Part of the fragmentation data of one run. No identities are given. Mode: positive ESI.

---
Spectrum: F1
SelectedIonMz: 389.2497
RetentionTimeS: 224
m_z: [389.250, 181.047, 183.095, 189.124, 335.229, 387.127, 161.060, 237.105, 218.114, 143.069, 161.100, 162.063, 277.082, 167.034, 348.148, 370.957, 173.092, 270.243, 127.075, 167.076, 354.165, 387.246]
int: [999, 154, 137, 115, 109, 91, 86, 86, 81, 78, 77, 77, 71, 70, 69, 69, 68, 68, 67, 67, 64, 64]

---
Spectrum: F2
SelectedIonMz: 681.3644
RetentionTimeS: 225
m_z: [681.366, 351.219, 101.060, 352.212, 279.194, 91.057, 349.205, 455.262, 221.113, 123.080, 213.170, 145.086, 292.161, 367.216, 279.076, 338.167, 369.227, 483.286, 306.190, 193.124, 222.125, 253.141]
int: [999, 218, 143, 127, 120, 115, 113, 107, 105, 104, 102, 96, 96, 95, 94, 93, 93, 92, 90, 89, 88, 88]

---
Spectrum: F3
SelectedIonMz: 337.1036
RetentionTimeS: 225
m_z: [337.107, 335.185, 115.050, 321.131, 303.162, 95.087, 181.078, 192.104, 191.065, 195.169, 321.221, 127.107, 202.130, 335.232, 247.081, 207.116, 275.128, 231.082, 295.135, 301.186, 321.090, 309.212]
int: [999, 254, 114, 114, 103, 97, 95, 93, 92, 83, 83, 82, 78, 72, 71, 68, 64, 60, 54, 54, 53, 50]

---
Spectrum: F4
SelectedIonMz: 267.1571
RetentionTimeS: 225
m_z: [267.155, 249.117, 183.095, 225.111, 195.093, 261.188, 177.097, 170.975, 166.093, 233.232, 265.187, 123.114, 155.046, 129.059, 145.098, 191.137, 224.043, 165.131, 126.058, 249.150, 194.116, 209.113]
int: [999, 212, 208, 126, 121, 119, 117, 115, 112, 112, 100, 99, 99, 97, 97, 95, 93, 91, 89, 87, 82, 76]

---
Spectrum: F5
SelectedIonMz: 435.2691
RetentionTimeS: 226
m_z: [435.268, 433.254, 433.217, 173.118, 402.216, 417.266, 167.070, 121.031, 198.995, 403.225, 419.281, 302.196, 101.060, 317.182, 297.034, 271.127, 122.076, 418.258, 319.080, 276.139, 303.166, 149.094]
int: [999, 262, 246, 208, 181, 180, 176, 170, 155, 152, 137, 132, 122, 122, 120, 119, 115, 114, 110, 105, 105, 104]

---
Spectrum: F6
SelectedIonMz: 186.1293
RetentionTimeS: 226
m_z: [163.113, 164.117, 85.029, 150.102, 169.083, 165.121, 119.948, 84.966]
int: [999, 383, 299, 225, 192, 140, 107, 48]

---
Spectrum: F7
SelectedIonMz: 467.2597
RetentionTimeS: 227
m_z: [467.262, 465.251, 447.236, 367.217, 101.060, 137.038, 325.153, 196.109, 265.146, 214.111, 137.102, 351.184, 139.111, 248.210, 395.182, 165.101, 219.146, 241.156, 159.118, 295.121, 449.277, 302.086]
int: [999, 516, 207, 196, 165, 163, 149, 134, 129, 127, 118, 117, 115, 112, 110, 101, 99, 99, 98, 96, 96, 93]

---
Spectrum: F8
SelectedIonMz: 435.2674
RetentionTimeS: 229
m_z: [435.272, 433.262, 433.227, 335.184, 133.073, 233.082, 433.309, 188.058, 297.135, 417.224, 258.115, 299.165, 297.164, 328.201, 121.098, 417.154, 223.136, 322.179, 415.251, 249.173, 325.168, 149.088]
int: [999, 312, 200, 192, 95, 89, 89, 85, 85, 83, 79, 79, 76, 76, 75, 75, 74, 73, 72, 71, 70, 69]

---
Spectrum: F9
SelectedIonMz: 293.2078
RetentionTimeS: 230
m_z: [246.185, 189.125, 136.992, 105.068, 127.076, 229.070, 125.094, 193.161, 164.111, 172.007, 206.093, 275.202, 173.134, 277.150, 175.084, 259.203, 259.179, 216.183, 211.167, 205.162, 237.150, 277.175]
int: [999, 760, 641, 619, 596, 544, 537, 537, 515, 515, 507, 507, 484, 477, 462, 455, 440, 432, 402, 380, 373, 373]

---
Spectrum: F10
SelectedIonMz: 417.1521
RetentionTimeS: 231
m_z: [167.068, 417.150, 227.130, 191.068, 181.050, 221.133, 151.113, 263.088, 192.075, 221.156, 221.089, 397.226, 164.074, 173.121, 161.122, 171.099, 133.083, 179.057, 110.022, 233.067, 288.017, 385.144]
int: [999, 919, 755, 583, 488, 480, 461, 450, 378, 366, 362, 362, 343, 328, 317, 317, 297, 286, 282, 282, 275, 275]

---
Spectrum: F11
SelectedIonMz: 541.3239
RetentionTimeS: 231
m_z: [133.086, 177.109, 539.307, 215.126, 221.143, 539.227, 178.119, 409.090, 481.276, 523.307, 89.058, 137.061, 524.316, 325.196, 347.226, 251.141, 420.256, 521.341, 251.165, 229.131, 267.174, 219.120]
int: [999, 777, 385, 382, 357, 310, 276, 273, 236, 232, 216, 211, 204, 192, 179, 169, 169, 167, 162, 158, 158, 155]

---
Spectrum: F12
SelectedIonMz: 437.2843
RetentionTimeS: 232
m_z: [437.289, 435.263, 265.114, 177.108, 417.208, 181.052, 87.040, 197.132, 287.176, 143.074, 223.086, 421.269, 180.078, 320.191, 271.054, 348.136, 175.122, 210.091, 233.098, 417.248, 192.059, 257.169]
int: [999, 214, 61, 56, 50, 48, 45, 45, 42, 41, 40, 40, 37, 37, 36, 36, 35, 34, 34, 34, 33, 33]

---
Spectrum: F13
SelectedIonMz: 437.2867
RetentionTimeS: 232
m_z: [437.288, 435.235, 435.269, 435.196, 233.085, 89.057, 249.109, 419.244, 235.090, 165.133, 419.281, 421.270, 149.059, 166.091, 155.099, 225.078, 237.104, 401.257, 165.106, 133.098, 191.073, 157.099]
int: [999, 195, 139, 77, 65, 50, 49, 48, 43, 41, 40, 38, 37, 37, 36, 33, 33, 33, 32, 31, 30, 30]

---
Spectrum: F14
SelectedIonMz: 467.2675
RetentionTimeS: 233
m_z: [467.271, 465.247, 265.135, 251.126, 177.111, 239.120, 464.277, 367.222, 239.984, 161.062, 211.130, 421.268, 315.108, 145.099, 325.152, 153.083, 449.278, 91.057, 433.262, 191.146, 126.100, 339.215]
int: [999, 467, 273, 227, 184, 161, 152, 124, 119, 112, 112, 110, 109, 99, 97, 96, 96, 91, 86, 85, 83, 82]

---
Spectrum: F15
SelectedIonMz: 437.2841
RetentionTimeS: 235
m_z: [437.285, 435.241, 435.280, 217.143, 417.254, 221.131, 89.056, 163.116, 309.161, 419.258, 193.157, 133.068, 275.143, 383.219, 343.189, 319.216, 165.091, 181.072, 175.106, 239.082, 206.136, 281.073]
int: [999, 215, 133, 57, 51, 47, 46, 44, 43, 42, 38, 37, 37, 36, 36, 35, 34, 34, 33, 33, 33, 33]

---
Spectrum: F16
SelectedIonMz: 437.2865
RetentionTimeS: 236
m_z: [437.283, 435.269, 435.230, 123.046, 376.223, 177.089, 284.125, 121.100, 280.003, 417.147, 139.050, 249.180, 149.060, 187.099, 233.083, 384.237, 170.108, 347.113, 421.220, 159.111, 183.086, 425.037]
int: [999, 395, 328, 105, 104, 84, 72, 66, 66, 64, 61, 60, 59, 59, 59, 59, 57, 56, 55, 54, 54, 54]

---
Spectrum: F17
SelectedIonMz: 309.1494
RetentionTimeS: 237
m_z: [275.201, 133.069, 208.086, 291.196, 162.071, 167.114, 273.195, 99.047, 245.188, 197.042, 227.133, 133.025, 207.092, 216.114, 307.132, 292.158, 97.065, 113.098, 290.174, 181.086, 227.156, 235.062]
int: [999, 618, 577, 566, 541, 505, 417, 397, 381, 366, 361, 350, 345, 340, 340, 325, 319, 319, 319, 314, 309, 309]

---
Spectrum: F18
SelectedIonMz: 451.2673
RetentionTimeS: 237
m_z: [451.267, 449.252, 137.098, 177.112, 309.157, 170.119, 433.254, 175.071, 251.126, 435.270, 335.182, 431.247, 108.090, 132.075, 432.233, 145.100, 415.229, 438.119, 154.027, 379.299, 433.284, 336.183]
int: [999, 350, 165, 124, 106, 102, 100, 100, 99, 97, 86, 85, 83, 83, 80, 74, 72, 70, 69, 69, 68, 67]

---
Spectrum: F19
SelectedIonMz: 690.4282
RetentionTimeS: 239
m_z: [690.433, 215.129, 133.065, 363.180, 221.116, 303.187, 271.170, 235.074, 191.099, 351.224, 239.153, 107.054, 365.193, 287.166, 99.045, 169.065, 351.189, 125.062, 361.241, 257.134, 185.093, 301.179]
int: [999, 691, 296, 283, 277, 242, 234, 221, 215, 215, 207, 205, 201, 199, 194, 194, 192, 188, 188, 184, 182, 178]

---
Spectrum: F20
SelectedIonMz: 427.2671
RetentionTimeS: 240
m_z: [427.265, 131.082, 425.237, 411.268, 267.145, 177.051, 110.067, 191.132, 199.074, 95.087, 209.161, 367.214, 237.102, 283.161, 207.131, 407.235, 167.102, 327.243, 409.252, 109.066, 310.056, 219.139]
int: [999, 158, 115, 111, 98, 97, 94, 94, 93, 91, 88, 82, 81, 80, 76, 76, 75, 75, 73, 72, 72, 70]

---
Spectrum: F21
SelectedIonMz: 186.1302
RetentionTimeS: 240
m_z: [186.130, 163.115, 159.111, 145.103, 169.118, 164.119, 127.096, 132.091, 181.107]
int: [999, 328, 314, 237, 225, 189, 161, 134, 50]

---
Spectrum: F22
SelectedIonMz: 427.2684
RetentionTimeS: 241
m_z: [427.267, 425.250, 276.131, 125.098, 250.152, 380.180, 123.040, 283.159, 137.097, 425.218, 183.102, 215.141, 217.153, 199.143, 244.099, 399.188, 176.104, 381.245, 333.142, 391.257, 203.155, 417.156]
int: [999, 335, 206, 189, 166, 162, 148, 146, 141, 141, 139, 137, 137, 134, 134, 132, 130, 130, 125, 122, 120, 116]

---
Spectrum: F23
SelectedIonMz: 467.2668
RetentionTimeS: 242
m_z: [467.267, 449.262, 251.125, 465.261, 293.137, 450.266, 465.220, 447.245, 252.124, 265.143, 179.069, 347.180, 197.106, 281.190, 294.135, 351.178, 229.126, 302.169, 131.079, 223.131, 282.140, 368.209]
int: [999, 237, 217, 161, 80, 75, 73, 61, 56, 54, 53, 51, 50, 50, 49, 49, 47, 45, 43, 41, 41, 41]

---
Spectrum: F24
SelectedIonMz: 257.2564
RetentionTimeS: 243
m_z: [257.255, 212.198, 163.075, 105.031, 164.075, 117.053, 149.065, 193.988, 220.211, 149.131, 213.199, 216.211, 241.132, 211.129, 238.225, 198.182, 239.129]
int: [999, 579, 261, 98, 70, 60, 55, 54, 48, 47, 45, 44, 43, 41, 31, 28, 28]

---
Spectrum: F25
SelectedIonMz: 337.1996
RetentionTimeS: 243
m_z: [337.197, 335.179, 249.148, 321.151, 335.070, 335.219, 257.185, 247.116, 177.133, 215.025, 205.009, 291.193, 319.179, 198.153, 93.072, 301.195, 320.181, 301.157, 293.218, 232.165, 310.169, 183.104]
int: [999, 146, 83, 80, 72, 70, 69, 63, 62, 61, 56, 56, 56, 54, 51, 49, 49, 45, 44, 43, 43, 41]

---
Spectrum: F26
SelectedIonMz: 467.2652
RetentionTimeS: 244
m_z: [467.270, 251.125, 449.262, 465.254, 265.134, 121.043, 295.115, 211.124, 228.130, 293.140, 447.227, 167.109, 379.210, 193.122, 237.036, 175.114, 183.123, 206.098, 233.112, 171.112, 187.109, 139.049]
int: [999, 400, 268, 265, 96, 94, 80, 65, 64, 64, 64, 61, 61, 59, 58, 57, 57, 53, 53, 52, 52, 52]

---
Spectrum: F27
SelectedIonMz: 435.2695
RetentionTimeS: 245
m_z: [435.269, 335.180, 433.246, 377.235, 280.198, 417.232, 155.109, 415.226, 146.098, 419.247, 209.093, 279.153, 121.085, 139.050, 402.216, 299.090, 147.060, 237.105, 125.098, 101.055, 159.114, 195.065]
int: [999, 105, 72, 55, 48, 48, 44, 42, 40, 38, 38, 38, 37, 36, 34, 33, 32, 32, 31, 30, 30, 29]

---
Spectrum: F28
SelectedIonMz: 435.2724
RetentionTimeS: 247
m_z: [435.270, 433.251, 335.187, 167.074, 261.102, 262.113, 123.051, 251.124, 143.110, 181.094, 319.169, 263.084, 299.093, 267.152, 237.115, 238.165, 191.184, 317.168, 431.239, 97.063, 321.133, 191.069]
int: [999, 218, 50, 41, 40, 40, 32, 26, 26, 25, 25, 24, 24, 23, 22, 22, 22, 22, 22, 22, 22, 21]

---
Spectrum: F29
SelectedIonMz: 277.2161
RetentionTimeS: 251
m_z: [277.218, 233.135, 175.151, 260.206, 105.074, 131.098, 125.098, 259.206, 241.190, 147.128, 205.096, 259.166, 139.108, 235.134, 249.222, 117.070, 149.132, 107.083, 163.117, 97.067, 248.066, 135.080]
int: [999, 140, 115, 94, 80, 78, 77, 77, 76, 75, 74, 73, 66, 65, 65, 64, 64, 63, 62, 61, 61, 59]

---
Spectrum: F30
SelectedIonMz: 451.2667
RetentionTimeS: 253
m_z: [451.265, 449.247, 309.169, 335.180, 179.074, 95.088, 373.188, 191.150, 317.116, 293.210, 169.048, 299.073, 357.212, 274.149, 118.083, 417.217, 333.178, 279.163, 351.209, 231.167, 379.224, 236.091]
int: [999, 414, 168, 126, 119, 109, 106, 103, 92, 91, 90, 86, 86, 85, 83, 78, 77, 76, 72, 71, 71, 70]

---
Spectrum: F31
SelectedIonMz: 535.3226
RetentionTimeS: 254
m_z: [535.323, 533.299, 335.183, 99.042, 117.091, 265.140, 419.239, 163.075, 518.224, 133.086, 100.075, 177.111, 275.071, 261.106, 159.086, 436.267, 109.065, 143.104, 500.176, 169.085, 171.114, 401.200]
int: [999, 272, 109, 96, 93, 80, 78, 76, 75, 73, 71, 71, 70, 69, 66, 65, 60, 60, 54, 53, 53, 53]

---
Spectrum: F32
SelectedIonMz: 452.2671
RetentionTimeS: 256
m_z: [450.255, 452.267, 393.245, 165.093, 449.257, 265.108, 145.127, 450.324, 191.108, 227.087, 202.129, 291.195, 334.210, 237.121, 296.165, 307.088, 433.253, 385.124, 389.225, 405.147, 101.059, 203.139]
int: [999, 865, 569, 563, 563, 490, 478, 472, 460, 436, 430, 418, 418, 406, 406, 406, 393, 387, 387, 387, 375, 375]

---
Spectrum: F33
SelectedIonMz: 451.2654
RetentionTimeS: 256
m_z: [451.265, 449.252, 449.289, 333.165, 245.138, 449.203, 415.248, 415.230, 167.116, 165.087, 433.269, 249.112, 381.060, 301.072, 120.050, 393.234, 97.064, 227.074, 353.217, 231.176, 312.053, 448.295]
int: [999, 360, 222, 130, 111, 110, 93, 84, 82, 81, 79, 77, 76, 75, 74, 72, 71, 70, 69, 68, 68, 67]

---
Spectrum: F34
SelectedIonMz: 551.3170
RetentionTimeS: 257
m_z: [551.312, 549.299, 549.383, 337.104, 335.184, 393.187, 333.158, 433.223, 205.085, 531.328, 265.143, 177.109, 417.153, 451.266, 229.126, 351.182, 125.096, 521.288, 114.057, 349.183, 185.100, 209.155]
int: [999, 975, 381, 339, 306, 235, 207, 205, 202, 200, 198, 196, 194, 189, 187, 187, 185, 183, 180, 180, 176, 174]

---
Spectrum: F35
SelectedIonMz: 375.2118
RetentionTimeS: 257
m_z: [375.215, 161.093, 145.067, 339.214, 238.104, 221.147, 155.103, 373.247, 179.110, 280.182, 332.235, 117.091, 206.106, 294.084, 169.086, 222.113, 277.103, 235.072, 247.079, 162.070, 335.255, 341.199]
int: [999, 323, 263, 263, 237, 227, 208, 202, 195, 179, 179, 173, 173, 173, 170, 170, 170, 166, 166, 157, 157, 157]

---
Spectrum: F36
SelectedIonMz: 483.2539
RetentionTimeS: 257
m_z: [483.254, 481.290, 481.237, 143.107, 173.129, 469.316, 123.038, 213.123, 191.068, 449.249, 132.073, 186.105, 174.135, 209.152, 333.209, 445.286, 323.141, 218.124, 208.150, 265.148, 227.173, 317.169]
int: [999, 918, 602, 415, 347, 315, 306, 259, 253, 253, 240, 234, 231, 219, 219, 219, 212, 209, 203, 203, 197, 197]

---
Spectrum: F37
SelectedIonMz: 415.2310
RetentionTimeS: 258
m_z: [415.235, 189.108, 227.125, 149.090, 171.094, 126.070, 239.122, 317.210, 360.221, 379.287, 397.237, 125.090, 251.132, 109.066, 193.062, 255.159, 191.064, 339.232, 413.224, 98.106, 301.211, 193.104]
int: [999, 229, 145, 138, 134, 131, 123, 123, 122, 122, 122, 114, 114, 111, 106, 104, 103, 98, 98, 95, 92, 91]

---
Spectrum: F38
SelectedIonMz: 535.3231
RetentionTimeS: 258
m_z: [533.282, 533.351, 321.163, 335.177, 419.237, 319.191, 393.219, 85.066, 249.147, 201.089, 267.124, 217.199, 95.045, 518.282, 317.306, 384.158, 177.057, 221.156, 238.152, 183.114, 166.074, 221.116]
int: [999, 349, 319, 303, 263, 252, 236, 227, 227, 222, 222, 219, 217, 208, 206, 206, 203, 203, 200, 195, 192, 189]

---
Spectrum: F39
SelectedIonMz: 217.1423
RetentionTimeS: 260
m_z: [217.145, 98.070, 171.138, 153.090, 107.087, 199.138, 167.106, 189.115, 125.096]
int: [999, 214, 175, 145, 143, 122, 113, 92, 43]

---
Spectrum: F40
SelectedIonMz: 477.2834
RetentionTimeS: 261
m_z: [477.282, 475.267, 119.088, 211.139, 459.259, 183.102, 177.130, 201.106, 139.074, 319.197, 177.111, 320.140, 131.048, 299.167, 314.129, 204.140, 215.125, 249.113, 89.062, 99.043, 239.168, 427.226]
int: [999, 808, 156, 148, 136, 116, 115, 112, 111, 111, 110, 108, 107, 103, 102, 101, 101, 99, 98, 94, 93, 91]

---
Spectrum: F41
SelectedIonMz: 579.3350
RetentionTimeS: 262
m_z: [579.334, 577.336, 327.199, 487.261, 561.359, 334.175, 143.111, 375.220, 463.259, 118.087, 354.099, 165.129, 167.107, 310.076, 463.300, 267.159, 189.035, 308.078, 339.220, 245.158, 398.260, 363.260]
int: [999, 134, 59, 37, 37, 28, 28, 27, 27, 26, 24, 23, 23, 23, 23, 23, 22, 22, 22, 22, 21, 21]

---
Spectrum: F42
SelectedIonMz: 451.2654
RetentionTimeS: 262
m_z: [449.250, 165.091, 249.143, 391.201, 435.236, 433.229, 351.217, 137.093, 360.221, 349.202, 350.126, 393.210, 271.147, 307.154, 350.268, 121.038, 208.996, 379.133, 397.229, 293.143, 319.190, 251.163]
int: [999, 253, 178, 166, 162, 156, 149, 147, 147, 141, 137, 133, 131, 130, 130, 128, 126, 126, 126, 124, 124, 118]

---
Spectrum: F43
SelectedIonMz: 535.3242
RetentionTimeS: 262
m_z: [535.323, 533.304, 177.116, 137.060, 475.280, 459.273, 184.068, 230.142, 273.204, 163.109, 433.221, 435.239, 224.136, 123.041, 216.143, 231.130, 400.092, 267.117, 492.305, 133.085, 238.150, 386.079]
int: [999, 386, 179, 156, 146, 143, 138, 134, 131, 128, 124, 116, 110, 105, 95, 92, 92, 89, 86, 85, 81, 81]

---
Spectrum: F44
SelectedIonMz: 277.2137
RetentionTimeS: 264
m_z: [175.149, 105.068, 197.162, 231.208, 209.047, 187.141, 219.085, 125.057, 201.127, 135.115, 163.146, 264.212, 189.122, 213.159, 245.174, 261.155, 223.101, 217.106, 262.145, 203.091, 203.782, 172.120]
int: [999, 454, 441, 428, 415, 402, 396, 357, 350, 331, 311, 311, 298, 285, 279, 272, 246, 234, 188, 156, 130, 84]

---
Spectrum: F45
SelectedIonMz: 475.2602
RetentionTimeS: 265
m_z: [475.267, 473.263, 331.192, 189.170, 189.114, 161.095, 457.259, 127.078, 173.057, 439.230, 221.133, 273.192, 325.159, 340.205, 262.138, 233.148, 247.174, 305.203, 311.238, 293.204, 315.108, 403.223]
int: [999, 321, 243, 216, 210, 197, 175, 157, 155, 151, 146, 146, 146, 142, 140, 135, 135, 135, 135, 131, 129, 127]

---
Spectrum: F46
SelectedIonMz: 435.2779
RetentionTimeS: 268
m_z: [255.231, 433.257, 237.221, 219.211, 256.232, 163.058, 235.095, 277.139, 192.114, 295.194, 161.082, 185.155, 204.125, 221.082, 175.110, 337.209, 199.141, 237.110, 95.084, 157.120, 337.145, 101.063]
int: [999, 733, 364, 295, 164, 152, 128, 105, 102, 97, 91, 91, 88, 86, 83, 82, 81, 81, 78, 76, 72, 71]

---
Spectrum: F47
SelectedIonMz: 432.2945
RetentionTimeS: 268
m_z: [255.226, 135.083, 231.136, 161.100, 395.273, 211.098, 300.158, 277.227, 350.179, 430.309, 376.217, 125.099, 165.137, 285.166, 383.187, 295.163, 318.193, 413.243, 155.088, 181.077, 133.102, 248.132]
int: [999, 491, 479, 468, 462, 422, 381, 375, 369, 369, 358, 346, 335, 335, 335, 318, 318, 318, 306, 300, 295, 295]

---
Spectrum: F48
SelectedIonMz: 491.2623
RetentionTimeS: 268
m_z: [491.263, 335.180, 489.299, 473.256, 227.134, 283.169, 489.175, 165.100, 349.194, 489.238, 331.208, 133.102, 181.050, 149.061, 97.064, 164.121, 93.068, 287.205, 323.122, 195.130, 251.122, 305.175]
int: [999, 350, 338, 298, 264, 246, 231, 199, 199, 199, 195, 190, 184, 179, 170, 168, 166, 166, 159, 157, 157, 152]

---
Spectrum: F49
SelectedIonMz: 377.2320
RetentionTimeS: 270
m_z: [377.236, 361.198, 345.141, 95.085, 171.118, 261.014, 284.106, 232.151, 143.105, 270.088, 235.129, 177.127, 298.199, 375.234, 365.159, 369.722, 332.115, 144.104, 157.107, 215.131, 375.198, 319.189]
int: [999, 342, 322, 318, 306, 298, 294, 282, 278, 270, 262, 246, 234, 226, 222, 222, 214, 205, 205, 201, 193, 185]

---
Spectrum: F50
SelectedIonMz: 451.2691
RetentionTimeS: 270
m_z: [449.250, 109.098, 351.220, 286.227, 213.067, 391.267, 431.219, 181.085, 234.079, 352.210, 112.075, 227.107, 349.213, 161.129, 165.082, 375.275, 210.156, 279.162, 335.183, 353.257, 275.207, 353.192]
int: [999, 366, 363, 292, 266, 259, 255, 252, 252, 252, 248, 248, 248, 244, 244, 237, 233, 233, 229, 226, 222, 222]

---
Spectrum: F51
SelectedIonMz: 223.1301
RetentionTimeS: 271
m_z: [223.130, 137.100, 163.072, 204.153, 177.094, 215.035, 205.088]
int: [999, 180, 163, 139, 130, 96, 45]

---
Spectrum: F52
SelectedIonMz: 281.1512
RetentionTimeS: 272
m_z: [225.092, 107.089, 245.186, 211.077, 263.119, 185.087, 264.208, 245.215, 265.135, 135.118, 205.085, 163.075, 221.096, 221.229, 197.067, 183.082, 151.113, 163.140, 235.119, 164.117, 180.139, 175.146]
int: [999, 977, 923, 912, 847, 836, 814, 771, 749, 727, 695, 684, 684, 684, 652, 640, 608, 521, 510, 456, 413, 402]

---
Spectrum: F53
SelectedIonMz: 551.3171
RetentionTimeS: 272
m_z: [551.322, 549.329, 549.373, 335.180, 191.105, 333.161, 193.089, 305.133, 177.113, 249.139, 251.121, 89.061, 244.153, 239.128, 287.115, 95.087, 309.159, 548.368, 209.113, 263.130, 267.150, 407.237]
int: [999, 638, 545, 275, 246, 223, 221, 205, 203, 203, 197, 190, 186, 160, 156, 154, 154, 154, 151, 149, 149, 149]

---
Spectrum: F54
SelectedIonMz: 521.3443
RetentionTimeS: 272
m_z: [521.337, 519.328, 519.288, 263.121, 397.245, 173.100, 143.113, 87.044, 489.286, 94.073, 196.135, 178.110, 271.063, 165.053, 340.253, 342.024, 160.105, 286.029, 121.105, 491.041, 175.097, 233.064]
int: [999, 729, 410, 151, 141, 131, 122, 117, 112, 108, 108, 102, 98, 94, 94, 94, 92, 92, 89, 89, 88, 88]

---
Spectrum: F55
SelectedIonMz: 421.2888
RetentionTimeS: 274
m_z: [421.293, 419.276, 361.238, 361.171, 355.204, 403.274, 276.205, 226.178, 269.164, 151.073, 348.201, 143.105, 377.271, 403.136, 194.092, 305.173, 136.087, 349.179, 356.239, 177.128, 347.262, 265.079]
int: [999, 97, 75, 50, 50, 49, 47, 45, 37, 35, 33, 33, 30, 30, 29, 29, 28, 28, 28, 27, 27, 26]

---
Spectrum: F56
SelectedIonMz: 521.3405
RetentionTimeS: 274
m_z: [521.342, 519.331, 519.301, 253.105, 159.115, 94.072, 174.057, 219.133, 236.958, 133.087, 181.046, 503.349, 193.161, 209.159, 160.115, 403.297, 189.096, 154.130, 166.090, 205.088, 343.920, 149.060]
int: [999, 799, 576, 199, 133, 123, 120, 119, 119, 110, 109, 106, 103, 96, 94, 94, 91, 90, 89, 84, 84, 83]

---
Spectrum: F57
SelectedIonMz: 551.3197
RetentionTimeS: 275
m_z: [551.317, 549.300, 549.365, 335.184, 249.144, 133.086, 265.177, 115.958, 127.078, 166.091, 251.124, 535.298, 175.076, 225.140, 311.154, 528.009, 177.115, 501.263, 221.138, 375.217, 227.052, 548.301]
int: [999, 787, 434, 338, 330, 262, 257, 255, 252, 250, 245, 242, 240, 217, 214, 202, 199, 199, 194, 189, 184, 184]

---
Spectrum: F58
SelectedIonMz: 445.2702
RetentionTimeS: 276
m_z: [240.227, 443.239, 206.042, 267.155, 143.113, 410.268, 426.314, 429.227, 401.299, 209.120, 149.062, 413.140, 425.207, 349.177, 163.119, 105.045, 443.273, 241.229, 271.166, 107.053, 295.130, 325.203]
int: [999, 640, 621, 488, 465, 419, 414, 414, 405, 400, 396, 378, 359, 318, 313, 309, 304, 290, 290, 285, 285, 285]

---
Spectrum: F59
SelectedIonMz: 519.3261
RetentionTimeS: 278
m_z: [519.330, 517.274, 517.316, 499.263, 466.299, 517.235, 143.109, 181.090, 517.198, 141.087, 483.262, 295.149, 373.208, 133.087, 414.128, 150.100, 507.494, 442.332, 303.097, 501.264, 149.128, 247.092]
int: [999, 321, 243, 225, 208, 204, 181, 181, 181, 157, 148, 142, 142, 134, 130, 128, 126, 124, 120, 119, 117, 117]

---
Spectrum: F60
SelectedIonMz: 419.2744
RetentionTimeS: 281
m_z: [419.275, 417.259, 169.106, 160.082, 263.083, 233.084, 237.222, 121.101, 139.070, 93.070, 117.053, 203.072, 167.100, 267.157, 216.096, 274.107, 400.238, 321.113, 274.086, 271.248, 347.185, 167.137]
int: [999, 170, 111, 104, 96, 95, 95, 92, 91, 87, 86, 86, 82, 80, 76, 76, 74, 72, 71, 70, 70, 68]

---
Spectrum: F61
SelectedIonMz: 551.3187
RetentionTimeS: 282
m_z: [551.321, 549.379, 335.178, 251.127, 549.301, 548.309, 333.170, 279.153, 323.150, 99.046, 207.137, 225.111, 164.086, 548.357, 291.162, 137.099, 147.130, 251.169, 159.091, 267.178, 171.144, 143.112]
int: [999, 978, 643, 506, 472, 453, 350, 343, 330, 324, 290, 277, 266, 264, 250, 248, 240, 229, 216, 208, 200, 195]

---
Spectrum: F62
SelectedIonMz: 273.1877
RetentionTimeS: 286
m_z: [273.187, 97.101, 238.186, 117.054, 148.116, 181.117, 271.270, 257.189, 107.087, 81.071, 121.098, 218.197, 239.179, 257.048]
int: [999, 113, 97, 93, 86, 81, 79, 78, 74, 72, 66, 55, 46, 30]

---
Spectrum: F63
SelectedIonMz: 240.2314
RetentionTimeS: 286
m_z: [240.229, 125.092, 121.104, 163.071, 106.036, 107.087, 216.887, 180.150, 213.037, 183.165, 84.936, 168.169, 204.064, 225.108, 137.128, 125.130]
int: [999, 147, 127, 125, 122, 114, 105, 97, 80, 79, 75, 73, 71, 71, 59, 54]

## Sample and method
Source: Homo sapiens
MS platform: maXis
Preparation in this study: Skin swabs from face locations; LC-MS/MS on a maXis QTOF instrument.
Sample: treatment: Colgate facial cleanser; material: facial skin swab; time: day 1, 8 hours after first use
Data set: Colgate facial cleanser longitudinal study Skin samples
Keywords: Facial cleanser, skin, temporal
